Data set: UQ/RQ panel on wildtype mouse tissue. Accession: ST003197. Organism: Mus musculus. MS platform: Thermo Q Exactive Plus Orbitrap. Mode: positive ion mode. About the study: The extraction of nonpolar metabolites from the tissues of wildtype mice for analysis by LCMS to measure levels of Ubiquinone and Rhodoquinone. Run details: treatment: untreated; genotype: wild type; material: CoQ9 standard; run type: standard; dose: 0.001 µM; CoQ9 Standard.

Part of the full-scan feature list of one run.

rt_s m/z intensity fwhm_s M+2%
479 857.7 2.4e4 5 -
479 704.5 1.1e4 5 -
479 817.6 9.7e3 9 -
479 743.5 9.2e3 2 -
480 696.6 2.8e4 2 -
480 662.7 1.3e4 8 -
480 970.7 1.0e4 22 -
480 628.5 2.1e4 7 -
480 659.5 1.2e4 5 -
481 612.6 6.6e4 0 -
481 773.6 1.6e4 2 -
481 877.7 1.3e4 8 -
481 702.4 6.3e4 1 -
481 857.7 2.1e4 5 -
481 657.5 1.5e4 3 -
481 697.7 1.5e4 2 -
481 822.6 9.9e3 4 -
481 661.5 9.2e3 6 -
481 610.6 3.2e4 10 -
481 773.6 1.6e4 1 -
481 662.7 1.4e4 2 -
481 659.5 1.4e4 2 -
481 771.6 1.4e4 1 -
481 843.7 1.4e4 9 -
481 689.5 1.1e4 12 -
481 738.5 9.8e3 11 -
481 831.6 9.6e3 2 -
481 964.7 9.6e3 10 -
481 618.6 1.2e4 17 -
481 757.6 1.1e4 2 -
482 833.5 1.1e4 10 -
482 730.7 9.6e3 3 -
482 613.6 3.5e4 1 -
482 696.7 3.1e4 3 -
482 968.7 9.1e3 3 -
482 646.7 1.3e4 1 -
482 639.6 1.2e4 3 -
482 820.6 9.0e3 1 -
483 628.5 2.1e4 1 -
483 771.6 1.1e4 3 -
